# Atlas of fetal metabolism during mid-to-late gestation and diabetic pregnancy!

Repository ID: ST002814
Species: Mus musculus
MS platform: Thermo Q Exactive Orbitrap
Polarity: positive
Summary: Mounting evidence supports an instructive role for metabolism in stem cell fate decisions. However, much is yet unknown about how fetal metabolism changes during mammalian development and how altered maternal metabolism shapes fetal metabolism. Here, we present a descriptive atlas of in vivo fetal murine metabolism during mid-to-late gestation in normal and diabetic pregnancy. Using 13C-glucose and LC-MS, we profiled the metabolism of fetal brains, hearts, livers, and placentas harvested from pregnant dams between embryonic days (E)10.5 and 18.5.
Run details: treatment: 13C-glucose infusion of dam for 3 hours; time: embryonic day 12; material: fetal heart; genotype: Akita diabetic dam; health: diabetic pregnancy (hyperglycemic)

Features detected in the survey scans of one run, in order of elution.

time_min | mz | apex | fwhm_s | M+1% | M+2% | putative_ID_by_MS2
1.36 | 590.3587 | 1.5e6 | 12 | 37 | - |
1.36 | 518.3377 | 4.9e5 | 12 | - | - |
1.36 | 509.2771 | 3.6e5 | 17 | - | - |
1.41 | 504.3221 | 8.3e7 | 17 | 31 | 5 |
1.41 | 654.3298 | 2.8e7 | 20 | 38 | 8 |
1.41 | 637.3016 | 2.0e6 | 20 | 31 | - |
1.41 | 72.7027 | 1.7e6 | 11 | - | - |
1.41 | 801.5492 | 1.5e6 | 17 | 61 | - |
1.41 | 294.8600 | 1.3e6 | 17 | 44 | - |
1.41 | 672.3402 | 1.1e6 | 17 | 30 | - |
1.41 | 389.2524 | 1.1e6 | 14 | 68 | - |
1.41 | 72.8142 | 6.1e5 | 14 | - | - |
1.41 | 290.1882 | 6.0e5 | 14 | - | - |
1.41 | 973.5839 | 5.9e5 | 12 | 74 | - |
1.41 | 990.6109 | 5.6e5 | 14 | - | - |
1.41 | 384.5809 | 5.2e5 | 17 | 76 | - |
1.41 | 334.7284 | 5.1e5 | 12 | - | - |
1.41 | 71.0370 | 3.3e5 | 14 | - | - |
1.45 | 638.3349 | 1.6e7 | 17 | 36 | 8 |
1.45 | 256.8497 | 2.3e6 | 11 | 33 | - |
1.45 | 621.3079 | 2.1e6 | 17 | 37 | - |
1.45 | 351.2420 | 1.7e6 | 17 | 67 | - |
1.45 | 527.3348 | 1.4e6 | 19 | 31 | - |
1.45 | 441.7863 | 1.4e6 | 19 | 39 | - |
1.45 | 832.5816 | 1.4e6 | 22 | 52 | - |
1.45 | 628.1932 | 1.2e6 | 17 | 62 | - |
1.45 | 526.3593 | 1.1e6 | 19 | 57 | - |
1.45 | 70.9255 | 9.6e5 | 20 | - | - |
1.45 | 467.2777 | 9.6e5 | 22 | 38 | - |
1.45 | 702.2114 | 9.5e5 | 14 | 69 | 46 |
1.45 | 680.4783 | 7.8e5 | 19 | - | - |
1.45 | 900.5624 | 7.5e5 | 25 | 68 | - |
1.45 | 554.1748 | 6.9e5 | 14 | 56 | - |
1.45 | 776.2299 | 6.7e5 | 14 | 68 | - |
1.45 | 764.5183 | 5.8e5 | 17 | - | - |
1.45 | 447.3456 | 5.4e5 | 25 | - | - |
1.45 | 540.4241 | 4.6e5 | 17 | - | - |
1.45 | 445.6349 | 4.5e5 | 22 | 87 | - |
1.45 | 363.2362 | 4.3e5 | 9 | - | - |
1.45 | 740.5190 | 4.3e5 | 30 | - | - |
1.45 | 836.5411 | 3.8e5 | 20 | - | - |
1.45 | 850.2486 | 3.8e5 | 19 | - | - |
1.45 | 750.5402 | 3.8e5 | 11 | - | - |
1.45 | 632.3931 | 3.1e5 | 11 | - | - |
1.50 | 502.3147 | 5.7e7 | 22 | 31 | - | C29H44NO6+
1.50 | 485.2881 | 8.8e6 | 22 | 29 | 29 | C29H41O6+
1.50 | 768.5666 | 8.7e6 | 19 | 55 | 16 |
1.50 | 782.5668 | 7.0e6 | 25 | 47 | - |
1.50 | 918.5739 | 6.1e6 | 19 | 61 | 18 |
1.50 | 902.5787 | 5.4e6 | 17 | 56 | 40 |
1.50 | 338.3404 | 4.1e6 | 30 | 24 | - |
1.50 | 806.5666 | 4.0e6 | 25 | 48 | - | C46H81NO8P+
1.50 | 784.5822 | 3.7e6 | 28 | 49 | - |
1.50 | 810.5974 | 3.1e6 | 25 | 48 | 22 | PC 38:4, C46H84NO8P [M+H]+
1.50 | 384.7706 | 2.8e6 | 25 | 54 | - |
1.50 | 786.5981 | 2.4e6 | 25 | 36 | - |
1.50 | 450.3776 | 1.9e6 | 27 | 25 | - |
1.50 | 766.5560 | 1.9e6 | 22 | 67 | - |
1.50 | 756.5511 | 1.9e6 | 25 | 52 | - |
1.50 | 300.1977 | 1.8e6 | 19 | 36 | - |
1.50 | 780.5510 | 1.3e6 | 22 | 54 | - |
1.50 | 706.5357 | 1.3e6 | 30 | 42 | - |
1.50 | 293.1899 | 1.2e6 | 19 | 46 | - |
1.50 | 834.5972 | 1.1e6 | 25 | 53 | - |
1.50 | 544.3616 | 1.1e6 | 19 | 47 | - |
1.50 | 434.7790 | 8.6e5 | 14 | 43 | - |
1.50 | 91.2864 | 7.3e5 | 11 | - | - |
1.50 | 583.3763 | 7.0e5 | 11 | - | - |
1.50 | 282.2385 | 6.6e5 | 11 | - | - |
1.50 | 804.5509 | 6.1e5 | 27 | - | - |
1.50 | 488.3569 | 5.2e5 | 19 | - | - |
1.50 | 724.5258 | 5.2e5 | 19 | - | - |
1.50 | 532.3835 | 4.9e5 | 25 | - | - |
1.50 | 634.4509 | 4.3e5 | 11 | - | - |
1.50 | 325.3202 | 4.0e5 | 35 | - | - |
1.50 | 483.6453 | 3.8e5 | 14 | - | - |
1.50 | 391.2827 | 3.4e5 | 19 | - | - |
1.50 | 86.9512 | 3.3e5 | 19 | - | - |
1.50 | 149.0949 | 3.2e5 | 19 | - | - |
1.50 | 102.0630 | 3.2e5 | 16 | - | - |
1.50 | 84.2845 | 2.9e5 | 27 | - | - |
1.50 | 876.5587 | 2.6e5 | 31 | - | - |
1.54 | 284.2936 | 1.4e7 | 33 | 21 | 2 |
1.54 | 758.5668 | 6.7e6 | 27 | 49 | - | PC 34:2, C42H80NO8P [M+H]+
1.54 | 619.6114 | 4.4e6 | 25 | 44 | 12 |
1.54 | 310.3092 | 4.1e6 | 30 | 23 | - |
1.54 | 732.5510 | 3.7e6 | 27 | 54 | - |
1.54 | 808.5816 | 3.1e6 | 25 | 50 | - |
1.54 | 734.5665 | 2.8e6 | 30 | 45 | 16 |
1.54 | 468.1895 | 2.7e6 | 22 | 12 | - |
1.54 | 466.1740 | 2.7e6 | 19 | 23 | - |
1.54 | 563.5026 | 2.2e6 | 13 | - | - |
1.54 | 379.2465 | 1.4e6 | 19 | 29 | - |
1.54 | 730.5355 | 1.4e6 | 25 | 53 | - |
1.54 | 451.1628 | 1.3e6 | 25 | - | - |
1.54 | 593.5965 | 1.1e6 | 27 | 44 | - |
1.54 | 299.2572 | 1.0e6 | 22 | - | - |
1.54 | 392.3147 | 9.1e5 | 19 | - | - |
1.54 | 376.3409 | 8.2e5 | 25 | - | - |
1.54 | 452.3201 | 7.8e5 | 19 | - | - |
1.54 | 916.5578 | 7.7e5 | 22 | 74 | - |
1.54 | 730.4183 | 7.0e5 | 13 | - | - |
1.54 | 362.7577 | 6.8e5 | 27 | - | - |
1.54 | 617.5959 | 6.7e5 | 27 | - | - |
1.54 | 669.4667 | 6.2e5 | 25 | - | - |
1.54 | 312.3247 | 5.9e5 | 22 | - | - |
1.54 | 184.1690 | 5.6e5 | 33 | - | - |
1.54 | 754.5358 | 5.6e5 | 28 | 67 | - |
1.54 | 212.2001 | 5.3e5 | 27 | - | - |
1.54 | 375.3090 | 5.1e5 | 19 | - | - |
1.54 | 444.3306 | 5.0e5 | 27 | - | - |
1.54 | 854.5672 | 4.8e5 | 30 | - | - |
1.54 | 72.0439 | 4.7e5 | 16 | - | - |
1.54 | 196.1690 | 4.6e5 | 33 | - | - |
1.54 | 416.2263 | 4.5e5 | 19 | - | - |
1.54 | 288.2524 | 4.4e5 | 30 | - | - |
1.54 | 279.1585 | 4.3e5 | 33 | - | - |
1.54 | 301.3200 | 4.2e5 | 33 | - | - |
1.54 | 419.3144 | 3.9e5 | 42 | - | - |
1.54 | 394.3513 | 3.8e5 | 13 | - | - |
1.54 | 226.2159 | 3.6e5 | 35 | - | - |
1.54 | 746.5668 | 3.3e5 | 25 | - | - |
1.54 | 322.1926 | 3.2e5 | 25 | - | - |
1.54 | 576.4097 | 3.1e5 | 19 | - | - |
1.54 | 189.1115 | 3.1e5 | 27 | - | - |
1.54 | 438.3776 | 3.0e5 | 13 | - | - |
1.54 | 133.1007 | 3.0e5 | 27 | - | - |
1.54 | 355.3671 | 3.0e5 | 36 | - | - |
1.54 | 590.4230 | 2.8e5 | 14 | - | - |
1.54 | 546.3983 | 2.6e5 | 13 | - | - |
1.59 | 282.2779 | 7.0e8 | 30 | 20 | 2 |
1.59 | 563.5490 | 3.8e8 | 27 | 40 | 8 |
1.59 | 561.5336 | 8.8e7 | 27 | 40 | - |
1.59 | 566.5692 | 8.8e6 | 27 | 18 | - |
1.59 | 559.5182 | 7.1e6 | 25 | 35 | - |
1.59 | 760.5820 | 6.1e6 | 27 | 46 | 16 |
1.59 | 591.5801 | 4.5e6 | 27 | 46 | - |
1.59 | 265.2517 | 4.2e6 | 27 | - | - |
1.59 | 280.3138 | 1.4e6 | 22 | - | - |
1.59 | 280.2787 | 1.4e6 | 27 | - | - |
1.59 | 70.5688 | 1.3e6 | 30 | - | - |
1.59 | 511.5185 | 1.2e6 | 27 | 40 | - |
1.59 | 245.2256 | 1.2e6 | 27 | - | - |
1.59 | 247.2412 | 1.1e6 | 30 | - | - |
1.59 | 280.2756 | 1.0e6 | 25 | - | - |
1.59 | 280.2149 | 1.0e6 | 22 | - | - |
1.59 | 830.5665 | 1.0e6 | 25 | 51 | - |
1.59 | 563.9049 | 8.5e5 | 16 | 89 | - |
1.59 | 703.5730 | 8.3e5 | 30 | - | - |
1.59 | 140.8854 | 7.9e5 | 27 | - | - |
1.59 | 337.1997 | 7.3e5 | 25 | - | - |
1.59 | 589.5645 | 7.2e5 | 25 | 47 | - |
1.59 | 323.3045 | 6.8e5 | 30 | - | - |
1.59 | 500.3778 | 6.2e5 | 22 | - | - |
1.59 | 271.2257 | 6.1e5 | 19 | - | - |
1.59 | 297.2414 | 5.9e5 | 19 | - | - |
1.59 | 280.3875 | 5.9e5 | 16 | - | - |
1.59 | 422.3460 | 5.8e5 | 25 | - | - |
1.59 | 704.5193 | 5.6e5 | 16 | - | - |
1.59 | 599.3885 | 5.3e5 | 25 | - | - |
1.59 | 304.1742 | 5.1e5 | 22 | - | - |
1.59 | 585.3733 | 4.8e5 | 19 | - | - |
1.59 | 280.2832 | 4.7e5 | 25 | - | - |
1.59 | 286.2366 | 4.7e5 | 19 | - | - |
1.59 | 286.2729 | 4.6e5 | 25 | - | - |
1.59 | 557.5021 | 3.7e5 | 33 | - | - |
1.59 | 326.3041 | 3.5e5 | 25 | - | - |
1.59 | 141.1364 | 2.9e5 | 27 | - | - |
1.59 | 84.5084 | 2.7e5 | 19 | - | - |
1.63 | 280.2627 | 2.1e8 | 27 | 19 | 2 |
1.63 | 537.5337 | 3.7e7 | 27 | 37 | 7 | C34H69N2O2+
1.63 | 299.3046 | 3.5e7 | 33 | 19 | 2 | C18H39N2O+
1.63 | 297.2889 | 2.2e7 | 27 | 21 | - |
1.63 | 298.2730 | 1.3e7 | 22 | 20 | 2 |
1.63 | 263.2361 | 7.3e6 | 27 | 21 | - | C18H31O+
1.63 | 243.1822 | 5.0e6 | 25 | 26 | - |
1.63 | 404.2180 | 4.2e6 | 25 | 24 | 33 |
1.63 | 387.1917 | 3.5e6 | 25 | 23 | 12 |
1.63 | 390.3198 | 1.1e6 | 25 | - | - |
1.63 | 270.2418 | 1.0e6 | 22 | - | - |
1.63 | 282.2525 | 9.8e5 | 27 | - | - |
1.63 | 788.6137 | 9.8e5 | 30 | 45 | - |
1.63 | 563.3898 | 9.2e5 | 22 | 44 | - |
1.63 | 442.3361 | 9.2e5 | 22 | - | - |
1.63 | 267.1217 | 7.4e5 | 27 | - | - |
1.63 | 295.2733 | 7.0e5 | 25 | - | - |
1.63 | 341.3151 | 5.9e5 | 27 | - | - |
1.63 | 283.2254 | 5.8e5 | 22 | - | - |
1.63 | 109.1011 | 4.3e5 | 30 | - | - |
1.63 | 135.1164 | 4.2e5 | 25 | - | - |
1.63 | 399.2499 | 4.1e5 | 27 | - | - |
1.63 | 498.3626 | 4.0e5 | 25 | - | - |
1.63 | 142.1223 | 3.9e5 | 45 | - | - |
1.63 | 373.2935 | 3.7e5 | 25 | - | - |
1.63 | 319.2732 | 3.6e5 | 16 | - | - |
1.63 | 261.2206 | 3.4e5 | 19 | - | - |
1.63 | 355.2832 | 2.8e5 | 16 | - | - |
1.63 | 81.0691 | 2.5e5 | 13 | - | - |
1.68 | 404.2056 | 3.8e7 | 25 | 25 | 4 | C22H30NO6+
1.68 | 256.2626 | 2.9e7 | 30 | 18 | 1 | Palmitamide, C16H33NO [M+H]+
